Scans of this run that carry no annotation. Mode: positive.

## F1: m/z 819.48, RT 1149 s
     Mass Intensity
-------------------
   728.97       100
   427.99        90
   624.33        72
   804.40        65
   673.23        58
   817.86        52
   756.59        51
   477.85        47
   758.78        40
   685.18        39
   731.56        25
   735.22        21
   801.58        19
   789.82        14
   790.48         5

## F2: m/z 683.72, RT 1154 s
     Mass Intensity
-------------------
   428.72       100
   358.26        56
   372.45        11
   354.74        10
   460.09         6
   356.56         4
   444.65         4
   594.43         4
   252.17         3
   298.49         3
   571.12         3
   325.00         3
   659.94         3
   534.70         2
   683.99         2
   403.40         2
   295.05         2
   340.99         2
   617.82         2
   268.87         2
   342.34         2
   284.65         2
   457.56         2
   344.49         1
   240.91         1
   238.24         1
   400.42         1
   636.35         1

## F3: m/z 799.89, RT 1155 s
     Mass Intensity
-------------------
   626.75       100
   487.95        65
   484.28        57
   753.21        55
   784.46        50
   800.08        43
   440.68        38
   664.16        37
   625.88        30
   611.24        22
   709.09        16
   723.98        10
   654.02         9

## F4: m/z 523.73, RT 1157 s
     Mass Intensity
-------------------
   524.05       100
   299.79        61
   286.29        52
   410.33        39
   495.33        29
   503.07        28
   373.48        25
   460.44        21
   474.97        20
   368.45        17
   411.56        14
   409.25        13
   461.48        12
   462.41        12
   281.53        11
   396.83        11
   390.81        10
   477.02        10
   392.05         9
   471.94         8
   514.55         8
   353.51         6
   439.19         5
   490.88         3

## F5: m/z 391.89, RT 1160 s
     Mass Intensity
-------------------
   278.61       100
   148.88        99
   166.67        53
   260.22        43
   180.62         5
   279.70         3
   162.82         3
   147.91         2
   111.77         1
   112.62         1
   257.91         1
   165.90         1

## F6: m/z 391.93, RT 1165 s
     Mass Intensity
-------------------
   148.86       100
   278.63       100
   166.65        49
   260.33        32
   180.59         6
   112.38         5
   162.92         4
   279.69         4
   149.96         3
   257.22         2
   167.80         2
   258.91         2
   163.75         1

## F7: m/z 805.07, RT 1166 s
     Mass Intensity
-------------------
   414.02       100
   413.01        83
   412.19        12
   441.16         9
   507.31         5
   367.36         3
   804.88         3
   718.01         3
   300.76         2
   750.96         2
   451.57         2
   693.03         2
   468.76         2
   643.25         2
   614.96         1
   760.82         1

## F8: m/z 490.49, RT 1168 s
     Mass Intensity
-------------------
   378.66       100
   266.78        53
   387.04        25
   410.45        23
   377.91        22
   441.92        22
   405.95        18
   409.63        16
   294.33        15
   419.51        10
   250.94         8
   395.09         7
   265.98         7
   490.65         7
   346.91         7
   458.55         6
   206.41         5
   430.51         5
   284.67         3
   348.65         3
   432.94         3
   221.36         3
   248.76         2
   408.41         2
   418.78         1
   396.07         1

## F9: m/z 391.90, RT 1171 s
     Mass Intensity
-------------------
   278.60       100
   148.88        94
   166.69        49
   260.33        45
   112.68         4
   180.36         3
   112.04         3
   259.15         3
   162.95         3
   279.66         2
   359.34         2
   277.30         2
   120.86         2

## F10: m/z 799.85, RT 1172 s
     Mass Intensity
-------------------
   790.30       100
   489.30        36
   723.02        20
   729.40        20
   585.01        19
   799.87        19
   771.21        17
   685.90        13
   408.94        10
   762.76        10
   426.40         8
   683.04         7
   786.80         6

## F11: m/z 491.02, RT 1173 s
     Mass Intensity
-------------------
   378.65       100
   266.55        51
   409.95        32
   491.00        21
   410.57        13
   358.96        10
   377.81         8
   427.14         6
   417.24         5
   376.91         4
   403.65         4
   405.01         3
   297.62         3
   230.66         3
   391.67         2
   396.51         2
   370.78         2
   462.42         2
   408.35         1
   367.53         1

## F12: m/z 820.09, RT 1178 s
     Mass Intensity
-------------------
   674.24       100
   428.56        63
   702.04        61
   348.36        57
   750.68        46
   795.79        44
   745.91        43
   564.35        40
   733.98        40
   790.06        37
   757.10        28
   785.36        26
   782.89        21
   820.23        21
   492.12        19
   632.67        15
   492.80        14
   623.07        10

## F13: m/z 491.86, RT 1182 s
     Mass Intensity
-------------------
   411.44       100
   378.80        97
   410.35        84
   266.60        52
   492.14        48
   379.98        41
   396.96        40
   409.49        26
   334.67        25
   267.58        25
   351.98        21
   433.68        16
   317.89        16
   484.09        16
   377.86        16
   445.91        16
   366.45        15
   406.96        15
   285.03        14
   464.46        14
   397.72        13
   186.85        12
   400.86        12
   230.74        12
   361.76        10
   343.78        10
   395.15         9
   470.72         7

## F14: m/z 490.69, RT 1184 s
     Mass Intensity
-------------------
   378.68       100
   266.55        72
   396.29        19
   248.82        15
   426.60        14
   377.30        13
   298.25        12
   350.68        11
   364.54        11
   475.91        10
   362.56         9
   433.78         8
   439.62         8
   167.91         6
   248.09         6
   409.38         6
   454.12         5
   295.96         5
   419.28         4
   283.72         4
   404.22         3
   479.25         3
   295.22         3
   407.56         3
   393.86         3
   348.04         2
   280.61         2
   443.82         1

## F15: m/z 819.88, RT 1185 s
     Mass Intensity
-------------------
   581.17       100
   802.38        85
   773.58        85
   765.30        77
   627.60        68
   785.91        63
   608.18        56
   427.96        56
   783.58        38
   733.16        21
   428.62        20
   703.25        18
   766.23        12
   756.14         9

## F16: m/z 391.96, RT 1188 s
     Mass Intensity
-------------------
   278.61       100
   148.88        85
   166.67        37
   260.46        24
   259.65         7
   112.60         4
   162.84         4
   180.64         4
   279.58         4
   167.54         3
   149.92         2
   258.56         2
   120.65         2
   361.86         1

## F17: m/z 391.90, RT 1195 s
     Mass Intensity
-------------------
   148.87       100
   278.64        98
   166.67        47
   260.32        23
   180.71         5
   112.37         4
   166.04         3
   259.17         3
   162.94         3
   277.58         2
   167.65         2
   255.76         1
   261.31         1
   256.82         1

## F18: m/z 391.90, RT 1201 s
     Mass Intensity
-------------------
   278.65       100
   148.86        94
   166.65        45
   260.46        26
   259.72         8
   162.90         4
   180.69         3
   112.46         3
   279.71         3
   165.82         2
   277.60         2
   149.67         1
   258.67         1
   261.45         1
   121.81         1

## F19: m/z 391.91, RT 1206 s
     Mass Intensity
-------------------
   148.89       100
   278.62        91
   166.69        51
   260.56        18
   259.92        14
   162.74         4
   180.55         4
   112.51         4
   279.58         3
   111.65         2
   150.01         2
   258.99         2
   257.73         1
   148.25         1

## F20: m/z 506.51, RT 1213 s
     Mass Intensity
-------------------
   391.02       100
   425.57        53
   488.33        50
   394.42        43
   181.03        38
   419.49        26
   348.68        25
   447.69        23
   442.50        22
   368.15        20
   460.95        17
   284.08        16
   474.76        16
   148.75        15
   405.33        15
   462.22        14
   355.01        11
   409.57        11
   478.23        10
   426.90         6
   344.96         6
   470.23         5
   490.74         5
   379.33         2

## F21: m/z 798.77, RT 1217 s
     Mass Intensity
-------------------
   680.73       100
   739.83        76
   751.69        56
   641.07        51
   636.58        29
   752.92        24
   687.33        22
   583.43        19
   334.03        19
   427.50        14
   640.20        13
   697.69         7

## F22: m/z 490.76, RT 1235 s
     Mass Intensity
-------------------
   378.58       100
   266.69        79
   409.33        40
   443.66        24
   410.19        22
   228.78        22
   474.99        21
   418.90        16
   248.69        15
   356.66        15
   352.38        14
   465.58        11
   364.29        11
   417.97        10
   318.73        10
   350.32         8
   445.07         7
   266.05         7
   462.41         6
   247.51         5
   370.24         5
   230.73         4
   407.81         4
   385.81         3
   298.09         3
   490.86         3
   280.12         2
   362.82         2

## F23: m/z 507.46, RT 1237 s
     Mass Intensity
-------------------
   507.11       100
   337.59        49
   465.24        34
   361.90        28
   350.59        22
   363.01        20
   394.42        19
   380.29        19
   292.62        16
   289.85        15
   391.48        15
   395.58        14
   222.56        14
   240.25        12
   380.95        12
   491.34        11
   447.71        10
   472.26        10
   359.61        10
   421.31        10
   460.51        10
   367.88         9
   327.28         8
   382.41         8
   438.25         7
   398.05         5
   364.65         4

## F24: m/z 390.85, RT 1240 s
     Mass Intensity
-------------------
   148.89       100
   278.65        71
   166.66        54
   260.31        17
   180.60         6
   112.57         4
   162.81         4
   165.89         2
   163.48         2
   149.65         2
   254.99         2
   259.14         1
   148.26         1

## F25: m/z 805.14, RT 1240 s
     Mass Intensity
-------------------
   413.99       100
   412.96        95
   805.11        19
   446.29        12
   771.72         8
   609.09         6
   300.67         5
   776.87         5
   623.87         5
   756.85         4
   715.56         4
   316.10         4
   773.39         3
   746.09         3
   713.80         2
   761.21         2
   759.08         1

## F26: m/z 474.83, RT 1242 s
     Mass Intensity
-------------------
   366.23       100
   334.56        90
   352.43        89
   380.32        76
   394.29        66
   351.72        55
   379.51        35
   348.70        35
   362.67        34
   474.88        30
   378.11        17
   348.09        14
   316.83         9
   364.70         8
   392.69         6
   369.43         5
   343.11         5
   373.69         5
   406.90         4
   359.72         4
   393.43         4
   347.39         4
   412.13         4
   410.34         3
   353.40         3
   404.40         3
   376.02         3
   333.03         3

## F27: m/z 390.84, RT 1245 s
     Mass Intensity
-------------------
   148.88       100
   278.62        90
   166.62        53
   260.23        27
   162.84         7
   180.66         3
   112.58         3
   258.96         2

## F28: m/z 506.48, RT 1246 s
     Mass Intensity
-------------------
   313.56       100
   381.55        93
   383.06        91
   460.01        55
   425.63        53
   475.09        43
   254.32        40
   483.29        39
   300.03        33
   401.52        29
   394.72        26
   478.09        25
   363.00        25
   455.10        11
   488.78         4

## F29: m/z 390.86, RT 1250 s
     Mass Intensity
-------------------
   148.87       100
   278.68        60
   166.65        53
   260.39        18
   277.94         9
   180.52         7
   162.90         5
   112.54         4
   259.55         3
   150.10         1

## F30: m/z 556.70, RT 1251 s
     Mass Intensity
-------------------
   539.08       100
   444.87        54
   539.94        48
   448.39        43
   458.77        41
   444.16        40
   547.50        40
   375.76        37
   518.08        36
   510.27        35
   557.01        35
   538.44        35
   482.32        35
   542.31        32
   543.99        31
   462.61        29
   494.31        27
   397.10        25
   516.37        22
   497.11        17
   275.12        15
   530.50        13
   179.96        12
   362.71        12
   491.61        11
   441.55        11
   528.49        10
   253.75         9

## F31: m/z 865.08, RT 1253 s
     Mass Intensity
-------------------
   474.92       100
   506.27       100
   865.19        65
   492.05        47
   504.93        24
   348.59        17
   334.22        16
   380.46        12
   491.32         9
   352.56         9
   339.53         9
   843.15         9
   694.69         8
   776.88         6
   335.07         6
   490.17         6
   489.14         5
   846.79         5
   317.17         5
   718.71         4
   488.40         4
   366.20         4
   336.54         4
   833.27         4
   705.61         4
   828.37         3
   504.10         3
   752.99         3

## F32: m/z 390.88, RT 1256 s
     Mass Intensity
-------------------
   148.87       100
   278.65        77
   166.64        54
   260.30        21
   162.91         5
   112.59         3
   180.62         3
   259.08         2
   376.11         1
   111.65         1

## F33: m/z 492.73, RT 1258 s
     Mass Intensity
-------------------
   380.03       100
   380.85        46
   412.23        38
   418.77        37
   348.82        35
   398.42        35
   268.68        32
   397.48        31
   361.77        25
   411.19        24
   322.38        22
   266.88        19
   299.27        19
   374.90        18
   390.05        17
   447.12        17
   334.01        16
   329.91        16
   378.83        14
   366.20        14
   298.28        12
   492.38        12
   360.49        11
   300.46        11
   419.95        11
   410.28        11
   267.57        11
   490.66        10

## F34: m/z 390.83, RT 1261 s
     Mass Intensity
-------------------
   148.91       100
   278.66        69
   166.65        50
   260.32        21
   180.58         6
   112.19         4
   277.79         3
   162.88         3
   165.88         2
   148.27         2
   259.50         2
   112.85         1

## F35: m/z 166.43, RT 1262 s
     Mass Intensity
-------------------
   119.81       100
   133.74        89
   152.40        58
   124.73        49
   148.89        45
   134.67        33
   148.02        15
   132.69        13
   166.58        12
    92.75        11
    80.70        11
   138.70         9
   110.90         6
   120.74         3

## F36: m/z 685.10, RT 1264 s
     Mass Intensity
-------------------
   429.75       100
   428.69        46
   358.50        37
   359.48        23
   685.18        15
   372.50        10
   603.92         8
   490.16         7
   340.87         6
   284.60         6
   355.84         6
   602.57         5
   547.62         5
   354.77         5
   366.08         4
   357.53         4
   222.59         4
   589.36         4
   572.82         3
   445.60         3
   652.55         3
   294.63         3
   295.63         3
   343.08         3
   386.66         3
   442.26         2
   639.02         2
   330.12         2

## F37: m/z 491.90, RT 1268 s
     Mass Intensity
-------------------
   378.64       100
   410.56        52
   411.47        48
   266.52        39
   347.54        33
   379.65        24
   352.04        24
   425.87        16
   408.97        15
   366.41        14
   334.72        12
   397.53         9
   350.70         9
   317.03         8
   395.32         8
   267.52         8
   396.00         8
   365.45         7
   417.77         7
   387.28         6
   348.86         6
   326.56         6
   356.13         6
   435.72         5
   433.49         5
   345.94         5
   424.55         5
   312.73         5

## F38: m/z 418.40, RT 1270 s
     Mass Intensity
-------------------
   376.10       100
   414.32        53
   278.86        38
   263.68        36
   148.63        28
   320.60        23
   372.16        20
   298.70         9
   338.10         5
   297.72         4

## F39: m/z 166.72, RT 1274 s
     Mass Intensity
-------------------
   152.51       100
   134.54        89
   148.76        84
   119.90        82
   166.51        53
   151.78        39
   106.56        27
   120.63        17
   147.34        14
   116.63        13
   147.99        11
   133.32        10
   138.43        10
   130.64         4

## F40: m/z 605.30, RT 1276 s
     Mass Intensity
-------------------
   549.06       100
   493.02        67
   604.94        34
   425.23        27
   594.79        24
   369.58        17
   425.83        11
   446.83        11
   507.38         9
   278.72         8
   440.32         8
   361.89         8
   593.77         7
   409.89         6
   402.08         6
   418.70         6
   595.99         6
   530.80         6
   601.67         5
   250.68         5
   514.38         5
   543.72         4
   590.59         4
   464.09         4
   549.66         4
   402.80         4
   417.81         4
   306.51         3

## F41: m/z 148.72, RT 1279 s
     Mass Intensity
-------------------
   116.51       100
   134.36        34
   148.46        34
   115.75         8
   129.71         7
   102.75         4
   101.64         3
    76.77         2
   105.04         1

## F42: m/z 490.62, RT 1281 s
     Mass Intensity
-------------------
   378.73       100
   266.53        32
   490.48        21
   378.07        16
   410.28        15
   395.90        13
   425.70        13
   409.43        13
   418.24         8
   475.10         8
   433.43         6
   352.30         5
   364.58         5
   473.02         4
   332.63         4
   446.23         4
   390.97         4
   248.30         3
   204.32         3
   368.73         3
   403.20         3
   383.24         3
   349.91         3
   196.45         2
   252.78         2
   410.93         2
   333.93         1

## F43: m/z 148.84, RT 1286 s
     Mass Intensity
-------------------
   116.48       100
   134.59        17
   133.96        11
   130.00         4
   106.84         2

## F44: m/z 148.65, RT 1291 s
     Mass Intensity
-------------------
   116.49       100
   134.48        21
   148.66        16
   129.73         3
   101.79         3
   106.90         2
    72.73         2
   130.93         2
   102.50         2
    84.61         2
   136.33         1
   114.75         1

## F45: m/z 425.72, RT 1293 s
     Mass Intensity
-------------------
   414.57       100
   392.84        60
   396.66        34
   260.56        18

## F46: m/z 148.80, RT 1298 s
     Mass Intensity
-------------------
   116.58       100
   148.65        54
   134.38        43
   115.80        14
    84.62         5
   102.16         4
    88.11         4
   146.00         3
   132.31         1

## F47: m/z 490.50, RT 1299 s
     Mass Intensity
-------------------
   378.47       100
   266.62        40
   490.83        29
   404.04        28
   410.22        26
   482.37        12
   409.13        10
   298.13        10
   393.27         9
   476.30         9
   459.14         7
   418.15         6
   262.70         5
   350.25         4
   170.18         4
   400.76         3
   284.24         3
   366.93         3
   434.82         2
   447.60         2
   376.87         2
   346.57         2
   402.43         2
   294.27         2
   276.96         1

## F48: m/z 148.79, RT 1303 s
     Mass Intensity
-------------------
   116.53       100
   134.45        34
   148.77        22
   133.77         4
   102.37         3
    92.74         3
   129.91         2
   146.16         2

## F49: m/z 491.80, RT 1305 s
     Mass Intensity
-------------------
   378.67       100
   410.23        46
   397.30        43
   379.79        39
   396.44        29
   351.47        25
   491.93        20
   395.45        18
   250.57        18
   267.98        17
   411.34        14
   429.00        14
   364.03        13
   392.93        12
   230.44        11
   266.57        10
   407.30        10
   394.07         8
   268.66         8
   366.32         8
   404.62         7
   352.43         7
   464.43         6
   348.04         6
   285.30         5
   355.47         4
   262.72         3
   478.79         3

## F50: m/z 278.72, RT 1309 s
     Mass Intensity
-------------------
   204.61       100
   148.83        84
   166.70        76
   250.80        36
   264.33        27
   203.88        24
   260.78        14
   276.83        13
   253.41        12
   246.46         8
   180.37         7
   222.44         7
   135.91         6
   201.79         6
   182.94         5
   176.77         4
   218.76         4
   232.82         2

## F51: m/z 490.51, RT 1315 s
     Mass Intensity
-------------------
   378.69       100
   266.60        79
   410.09        68
   442.43        43
   280.23        40
   412.84        33
   248.77        29
   310.74        22
   377.49        22
   190.44        20
   398.62        19
   409.46        18
   298.52        15
   364.60        15
   472.72        15
   379.50        13
   262.59        11
   488.90        11
   263.32        11
   462.15        10
   283.74        10
   382.30         8
   386.75         7
   419.98         6
   475.55         6
   419.19         5
   414.79         4
   338.67         4

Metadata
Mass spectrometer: LCQ Advantage
Preparation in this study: Culture extracts fractionated into seven fractions (A-G), each run in triplicate; LC-MS/MS on an LCQ Advantage ion trap.
Run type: medium control
Treatment: taurolithocholic acid (TLCA)
Data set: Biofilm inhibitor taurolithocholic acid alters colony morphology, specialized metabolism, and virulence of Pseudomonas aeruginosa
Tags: Bile acids, biofilms, taurolithocholic acid
